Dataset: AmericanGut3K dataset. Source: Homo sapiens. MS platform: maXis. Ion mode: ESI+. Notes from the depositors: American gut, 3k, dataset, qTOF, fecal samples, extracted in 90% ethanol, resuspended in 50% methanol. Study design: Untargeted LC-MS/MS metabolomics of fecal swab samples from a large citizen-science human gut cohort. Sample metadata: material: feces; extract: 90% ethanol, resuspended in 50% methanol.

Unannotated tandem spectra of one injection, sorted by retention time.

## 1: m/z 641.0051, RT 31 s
208.970	28
229.920	29
287.944	43
289.959	41
376.930	43
380.781	32
399.376	28
415.972	42
435.989	37
452.105	28
454.925	28
540.039	30
553.993	57
567.948	63
602.022	100
602.069	29
638.878	32
641.011	59

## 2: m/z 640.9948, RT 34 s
222.964	24
225.995	26
227.986	28
267.937	28
301.146	28
351.966	25
379.337	33
381.245	35
446.808	23
455.979	32
482.002	22
562.018	23
572.097	25
583.251	53
592.853	30
596.596	22
597.962	22
602.019	100

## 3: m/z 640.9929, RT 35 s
163.059	16
189.955	19
244.929	22
249.928	23
311.947	18
316.947	18
331.220	21
355.197	19
414.247	17
480.334	23
499.999	16
539.996	26
543.041	23
570.052	20
582.004	17
602.019	100
603.019	22
637.972	17

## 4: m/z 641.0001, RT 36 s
183.964	23
189.962	18
214.993	18
229.913	20
244.928	19
302.955	16
311.004	26
319.938	18
322.223	26
357.230	22
471.878	18
582.018	20
591.749	20
593.037	19
601.983	26
602.023	100
603.018	18
641.006	69

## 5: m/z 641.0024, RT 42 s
189.962	33
204.965	21
246.928	36
254.928	22
292.875	21
310.963	21
355.950	39
394.924	25
413.863	28
415.980	44
476.975	24
582.010	20
594.373	21
595.962	23
602.029	97
616.705	29
619.161	23
641.012	100

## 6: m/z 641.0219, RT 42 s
158.924	16
232.986	15
265.955	18
291.968	16
332.936	21
348.947	15
373.962	34
379.063	14
387.017	17
394.966	15
401.482	23
537.878	15
581.995	27
594.848	15
602.022	100
603.048	21
610.787	19
622.021	19

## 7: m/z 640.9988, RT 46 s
99.995	24
246.912	24
249.974	28
312.925	24
331.210	24
333.219	24
334.937	32
352.018	24
352.948	30
402.902	24
432.811	31
479.973	25
495.809	35
562.000	24
602.014	100
603.014	38
621.022	31
641.004	95

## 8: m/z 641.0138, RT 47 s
247.034	12
247.928	9
265.936	13
294.946	11
330.952	10
351.957	10
352.937	8
358.252	8
393.965	8
432.853	8
455.980	8
498.858	8
530.828	9
542.004	10
602.027	57
617.912	8
617.974	11
641.005	100

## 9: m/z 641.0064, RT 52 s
227.992	20
245.122	17
373.948	18
389.084	17
452.878	18
454.890	19
495.988	30
517.988	16
522.910	16
529.929	23
538.005	18
541.992	16
548.766	34
563.011	18
602.012	63
602.985	17
638.363	26
641.008	100

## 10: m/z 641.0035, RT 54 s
268.920	21
282.946	23
291.931	19
293.845	21
305.006	22
316.936	24
352.899	20
378.875	16
413.984	16
527.809	19
539.865	36
562.010	21
562.215	23
582.980	15
602.025	84
622.005	21
637.968	41
641.002	100

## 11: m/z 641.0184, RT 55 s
247.930	28
250.983	25
270.926	28
293.163	26
340.932	19
362.762	27
375.955	21
388.918	23
435.971	22
488.924	45
542.975	31
566.466	22
576.593	20
592.692	33
597.970	34
601.864	22
602.035	100
637.963	29

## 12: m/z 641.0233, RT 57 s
210.918	22
229.963	15
263.945	17
276.877	18
283.953	17
301.979	27
302.049	15
311.850	35
375.874	16
387.911	18
407.198	28
466.984	17
520.761	17
540.001	16
562.002	19
588.771	24
602.022	100
638.953	17

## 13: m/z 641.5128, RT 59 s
242.922	36
311.188	23
356.216	26
372.809	22
397.964	24
409.014	38
466.923	24
474.342	23
496.975	24
517.956	23
565.453	30
569.933	27
592.681	24
602.018	100
603.035	27
626.866	33
638.402	26
641.521	44

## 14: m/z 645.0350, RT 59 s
246.934	66
251.925	75
267.988	50
270.947	73
283.936	68
288.926	45
318.994	70
381.077	57
392.747	64
424.099	48
458.848	52
468.457	48
551.934	57
558.004	59
603.018	82
622.013	52
641.032	48
642.990	100

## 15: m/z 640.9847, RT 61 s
162.963	32
236.976	35
252.924	23
271.041	19
373.951	22
392.853	29
456.702	18
517.997	28
559.071	22
582.036	34
584.013	19
597.968	19
601.943	24
602.020	100
602.076	23
603.010	29
604.330	28
625.992	20

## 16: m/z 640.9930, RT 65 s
174.122	20
267.091	19
269.942	22
317.976	17
327.824	19
365.146	22
405.263	26
432.963	20
455.981	19
518.025	22
540.038	22
562.018	29
601.951	19
602.016	68
603.016	19
605.433	18
630.742	18
641.001	100

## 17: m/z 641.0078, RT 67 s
184.942	10
248.976	12
276.853	12
290.930	10
313.931	12
331.946	23
455.982	20
473.998	12
485.829	14
499.991	12
504.377	14
538.024	12
562.235	17
602.029	100
603.021	26
617.975	26
622.027	12
641.007	76

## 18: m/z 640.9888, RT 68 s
227.955	15
237.035	15
289.062	22
290.923	18
296.926	16
310.997	20
314.192	26
347.191	15
364.889	17
371.980	15
385.175	22
430.110	13
515.516	16
550.771	25
582.027	26
598.697	15
602.022	100
617.992	15

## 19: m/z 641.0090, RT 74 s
182.964	23
220.919	25
243.912	26
272.939	22
289.945	34
293.022	22
303.195	27
316.944	47
331.208	43
349.657	36
374.843	24
422.993	33
519.993	39
539.997	26
582.028	30
591.975	23
602.023	97
641.006	100

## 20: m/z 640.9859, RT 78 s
188.008	16
244.975	14
250.039	12
289.947	14
290.004	12
302.869	12
309.963	12
314.960	18
332.934	16
334.925	13
353.966	16
364.807	19
436.954	12
455.988	13
498.025	15
582.017	36
593.941	14
602.016	100

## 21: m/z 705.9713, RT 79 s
191.958	8
261.116	8
389.984	16
442.889	8
455.995	14
509.059	12
509.793	8
558.323	11
563.017	9
571.752	10
582.026	9
602.028	19
622.027	13
644.009	100
644.322	8
645.020	24
665.959	11
676.942	12

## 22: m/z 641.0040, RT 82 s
232.985	14
238.864	14
244.935	20
246.912	23
251.912	13
254.911	15
317.984	23
326.993	13
331.948	16
332.957	17
375.943	15
388.877	14
405.905	15
441.695	20
468.814	13
538.811	15
562.003	25
640.998	100

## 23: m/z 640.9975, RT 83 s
207.978	59
247.938	77
272.901	67
273.914	56
299.192	79
301.124	59
309.953	59
331.932	59
393.970	59
455.979	82
459.976	85
517.996	69
525.296	59
537.326	95
556.954	62
601.977	74
602.017	100
620.969	64

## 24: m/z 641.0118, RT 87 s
379.015	11
394.778	11
414.841	13
440.814	10
455.983	13
460.761	10
475.947	12
482.388	14
488.750	12
516.288	10
522.002	13
540.001	30
582.038	15
584.054	14
602.019	69
603.024	14
610.071	14
641.004	100

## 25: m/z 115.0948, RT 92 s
74.938	40
79.054	24
90.947	87
98.063	29
115.094	100

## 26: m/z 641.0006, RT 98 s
125.985	20
126.996	16
181.982	14
219.987	18
231.033	19
290.932	24
376.930	15
395.971	16
431.096	14
463.975	15
517.812	17
538.002	15
577.771	26
593.547	26
602.026	100
637.961	14
638.051	17
641.002	58

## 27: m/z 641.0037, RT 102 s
254.919	11
330.943	14
353.954	12
387.240	12
411.803	14
428.328	12
432.902	11
435.994	13
518.000	11
542.003	18
560.957	12
561.987	19
582.021	18
602.013	54
621.827	12
631.013	16
638.104	11
641.006	100

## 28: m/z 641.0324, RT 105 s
125.990	26
228.923	22
234.933	28
241.948	23
255.938	31
318.899	22
339.764	23
360.938	20
383.257	22
393.980	23
456.905	28
497.791	20
519.116	21
521.997	25
524.785	32
559.202	24
566.730	22
602.023	100

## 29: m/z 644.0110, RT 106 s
163.942	3
247.968	2
254.926	3
408.757	2
456.821	2
477.991	3
519.002	2
520.012	3
555.032	2
561.996	3
582.014	5
602.032	5
631.001	2
641.006	17
641.264	3
641.511	5
641.650	2
644.011	100

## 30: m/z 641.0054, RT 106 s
149.949	8
161.083	14
187.936	10
204.973	7
296.813	8
311.930	11
334.947	9
371.970	11
455.933	9
517.995	10
540.002	13
579.952	8
582.013	16
599.127	8
602.020	29
604.824	9
636.699	9
641.004	100

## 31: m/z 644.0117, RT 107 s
227.924	2
242.932	2
255.161	2
358.004	2
371.957	2
393.967	2
533.943	1
540.011	1
565.099	2
581.119	2
602.030	4
602.644	3
623.047	2
640.926	2
641.005	11
641.262	1
641.593	2
644.009	100

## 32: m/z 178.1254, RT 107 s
89.056	8
91.055	12
99.005	5
110.981	9
119.049	29
135.940	9
149.016	7
153.954	5
174.982	8
178.123	100

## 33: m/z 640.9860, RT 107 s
187.968	47
291.938	58
294.948	49
302.878	58
309.949	51
311.946	49
331.175	71
383.907	51
395.946	53
403.229	49
455.996	67
488.983	69
534.170	51
538.049	73
546.804	67
551.429	67
602.021	100
610.814	49

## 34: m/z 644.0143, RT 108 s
125.994	2
212.845	2
252.241	2
291.936	2
357.231	2
393.968	3
433.999	3
455.992	2
460.974	2
478.005	2
541.989	2
560.049	2
562.008	4
602.031	7
641.002	12
641.509	7
642.009	3
644.012	100

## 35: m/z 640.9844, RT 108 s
115.992	19
238.876	18
256.195	26
322.921	19
343.749	22
393.984	21
429.146	21
439.539	25
477.973	22
484.414	21
509.788	21
509.969	20
541.996	36
597.962	25
602.015	100
617.970	20
622.187	20
637.994	19

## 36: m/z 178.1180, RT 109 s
91.055	100
119.054	87
127.975	60
146.965	59
156.984	66
158.933	32
167.017	47
172.952	42

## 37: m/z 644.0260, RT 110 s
183.955	31
252.913	25
257.226	24
288.928	20
290.926	22
303.828	22
328.003	21
332.942	20
395.812	34
456.899	23
548.761	21
582.013	35
587.893	24
592.352	24
602.020	35
605.048	29
641.006	100
641.500	71

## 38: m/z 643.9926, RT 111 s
177.927	37
369.809	25
425.790	30
428.999	29
439.980	24
455.985	44
479.989	24
489.994	31
517.959	23
540.035	27
582.048	42
583.014	37
588.729	24
602.030	96
639.284	28
641.004	100
641.523	85
642.016	23

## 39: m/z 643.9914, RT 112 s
151.946	21
247.017	17
250.932	25
287.958	18
313.371	21
358.873	19
413.974	18
422.044	20
470.781	22
471.936	22
500.964	20
511.884	18
517.123	18
521.991	25
584.084	18
602.032	100
617.964	19
641.000	73

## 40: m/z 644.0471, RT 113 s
86.082	15
191.963	12
228.910	10
245.906	9
290.927	10
318.919	14
518.008	18
535.100	14
542.001	10
546.703	10
602.019	100
603.022	16
615.957	10
639.008	10
640.995	28
641.067	15
641.763	12
642.022	11

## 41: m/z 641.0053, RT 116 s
147.117	18
248.910	17
252.928	15
357.209	15
425.211	15
445.894	15
451.915	17
492.551	16
518.013	31
545.104	17
561.984	27
582.025	23
597.941	14
602.019	64
603.006	26
633.016	22
637.996	24
641.004	100

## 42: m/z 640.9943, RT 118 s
213.967	40
251.105	45
294.848	48
309.965	50
380.088	42
387.006	40
393.962	35
394.994	37
404.849	47
448.729	47
490.011	37
491.915	43
582.108	53
596.958	37
597.928	53
602.027	100
603.028	37
609.239	45

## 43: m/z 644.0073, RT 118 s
254.056	3
254.923	6
292.007	5
305.056	3
498.021	4
560.661	3
562.014	6
572.060	5
585.211	3
602.016	10
604.039	5
631.504	4
633.501	3
638.992	3
640.998	26
641.498	5
642.008	4
644.011	100

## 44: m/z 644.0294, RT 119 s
117.122	10
197.126	13
287.957	14
312.169	9
331.952	11
336.013	10
378.822	9
456.080	11
498.887	12
518.016	11
571.122	13
582.024	15
602.015	33
631.003	16
637.973	9
641.007	100
641.502	17
642.322	12

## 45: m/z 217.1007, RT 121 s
133.928	50
158.037	64
194.945	100
205.105	55
215.084	77

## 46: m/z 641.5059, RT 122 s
208.930	66
248.984	49
252.924	44
323.974	44
337.054	42
351.961	54
371.947	46
451.965	54
473.994	47
520.002	36
538.005	49
541.994	44
551.729	54
562.017	59
579.092	44
602.023	100
603.033	71
641.499	64

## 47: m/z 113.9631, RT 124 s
90.948	100
113.965	94

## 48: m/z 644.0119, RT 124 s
251.043	3
269.937	3
294.995	3
307.998	3
311.948	5
378.968	3
395.947	3
462.062	4
518.005	7
538.011	4
583.942	4
602.029	12
603.017	3
640.882	4
641.011	23
641.519	5
642.008	4
644.012	100

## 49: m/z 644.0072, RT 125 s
125.993	4
162.078	5
186.963	5
190.977	5
303.886	4
308.003	5
313.938	6
360.793	4
455.994	4
513.990	4
518.009	6
599.972	5
602.019	11
633.451	5
639.968	4
641.001	25
641.477	5
644.013	100

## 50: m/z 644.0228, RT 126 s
138.052	11
200.978	11
235.929	14
284.949	10
290.081	11
393.964	10
410.900	14
433.505	13
435.966	11
527.104	16
541.991	12
600.669	16
601.718	10
602.018	79
603.034	11
638.004	14
640.997	100
641.498	39

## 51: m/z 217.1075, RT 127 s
123.080	55
128.989	48
144.086	100
165.006	81
174.956	57
195.016	48
211.895	45
213.942	71
215.077	64

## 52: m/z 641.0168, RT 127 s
238.922	23
247.942	20
250.960	24
292.954	24
304.051	18
306.881	21
317.054	24
329.879	24
373.965	39
455.988	34
458.967	18
459.882	26
499.997	20
516.026	28
521.011	18
526.731	30
582.007	24
602.025	100

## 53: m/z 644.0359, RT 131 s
111.995	15
186.965	16
268.965	11
325.281	10
327.002	10
334.933	19
424.885	10
464.767	11
502.992	11
517.956	13
537.987	13
582.029	16
602.020	100
619.953	11
628.148	11
638.990	12
641.001	51
641.498	28

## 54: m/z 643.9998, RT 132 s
182.964	8
247.069	8
253.053	7
342.994	9
356.238	7
451.952	10
457.989	10
477.990	7
508.061	7
517.989	8
538.966	15
582.019	11
596.373	7
602.023	68
622.042	11
641.003	100
641.514	16
642.006	25

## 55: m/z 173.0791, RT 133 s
131.926	11
132.009	5
149.939	14
150.061	7
153.069	5
155.973	9
173.079	100

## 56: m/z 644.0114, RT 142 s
184.967	5
194.966	5
205.096	5
309.948	4
423.919	6
556.686	3
560.960	4
562.004	3
562.961	5
569.211	4
582.021	9
602.017	18
618.822	4
637.965	4
640.835	5
641.012	18
641.510	16
644.010	100

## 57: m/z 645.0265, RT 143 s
154.942	58
264.977	50
332.837	67
475.939	78
521.988	67
534.443	64
558.931	86
562.036	100
569.855	78
580.715	72
585.112	67
599.964	67
601.957	53
603.026	56
607.470	58
641.018	64
641.490	72
645.025	89

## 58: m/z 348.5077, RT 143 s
140.067	96
196.920	82
199.159	64
227.204	57
272.923	89
311.940	100
314.077	75
330.290	82
341.825	64

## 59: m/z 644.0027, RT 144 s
122.981	4
201.079	7
268.950	4
285.953	4
348.741	4
371.965	5
375.972	5
442.357	4
505.612	4
518.010	5
554.787	6
562.009	5
583.038	4
602.023	20
603.011	4
641.002	17
642.003	5
644.011	100

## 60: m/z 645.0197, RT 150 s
174.075	69
227.988	69
289.047	100
333.018	61
356.832	64
387.202	64
395.969	69
396.810	83
402.443	61
416.851	58
479.505	97
496.235	58
509.153	67
511.130	64
520.002	92
527.719	97
540.880	75
641.492	83

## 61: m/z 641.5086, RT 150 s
208.922	21
234.892	16
246.921	30
251.055	17
264.932	18
287.946	23
290.009	21
309.998	18
368.958	23
413.282	26
469.566	22
562.011	19
576.145	19
595.948	16
602.022	100
621.230	16
639.603	26
641.502	25

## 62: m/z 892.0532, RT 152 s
156.012	20
271.031	49
272.037	6
273.038	3
351.965	3
413.981	7
475.986	5
477.989	4
540.007	8
558.017	3
621.914	3
622.027	100
623.038	14

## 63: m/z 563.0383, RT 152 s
102.092	4
148.958	3
187.040	4
271.032	10
293.013	100
294.011	13
295.016	5
311.015	3
345.000	3
363.011	12

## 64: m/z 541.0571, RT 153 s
156.011	66
158.007	3
271.031	100
272.032	13
273.029	6

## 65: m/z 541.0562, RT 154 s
92.052	3
116.027	4
156.012	77
157.011	4
271.032	100
272.032	18
273.030	6

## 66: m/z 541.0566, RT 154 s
156.011	44
158.000	3
211.039	3
222.949	3
231.159	5
248.992	3
271.033	100
272.034	16
273.027	11
321.315	4
362.049	3
362.999	4
385.921	3
404.995	6
411.920	4
440.374	4
444.021	3
466.994	4

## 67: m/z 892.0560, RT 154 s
156.012	17
245.935	4
271.031	56
272.036	6
273.026	5
287.945	3
294.018	4
336.962	4
392.000	3
508.895	4
540.009	9
558.021	4
621.943	3
622.027	100
623.029	12
790.894	3

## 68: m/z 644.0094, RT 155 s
177.162	9
208.928	9
230.058	7
249.928	9
286.985	8
412.889	7
444.986	12
446.960	9
562.998	8
602.027	40
624.981	9
635.256	10
638.970	8
641.016	45
641.466	8
641.519	23
642.005	11
644.009	100

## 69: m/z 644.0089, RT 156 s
125.990	9
297.700	9
308.698	11
358.155	10
365.976	10
370.960	9
406.095	9
455.986	12
541.648	9
542.022	10
562.000	10
599.957	9
602.019	33
641.006	42
641.222	10
641.501	39
642.005	12
644.010	100

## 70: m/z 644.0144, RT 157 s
181.031	4
206.971	4
213.055	4
309.950	5
339.009	5
429.349	6
454.994	4
456.003	4
460.983	6
519.975	5
568.605	6
582.050	4
602.026	19
636.953	6
641.006	52
641.506	9
641.997	9
644.013	100

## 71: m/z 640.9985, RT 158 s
185.950	17
238.931	19
245.939	28
259.015	13
266.827	13
274.934	25
309.954	17
333.660	14
336.890	14
373.981	17
395.010	15
462.857	14
497.994	15
518.015	15
529.958	14
597.973	14
602.010	23
640.999	100

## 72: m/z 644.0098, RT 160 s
168.969	5
208.925	6
308.938	6
317.360	5
335.005	7
354.847	6
375.957	6
406.997	6
500.933	6
545.007	7
575.205	6
582.027	6
602.021	28
630.997	11
637.970	11
641.006	69
641.520	10
644.008	100

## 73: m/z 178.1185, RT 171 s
91.056	8
118.917	7
119.052	7
150.017	9
172.953	12
178.122	100

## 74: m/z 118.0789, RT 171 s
91.054	100
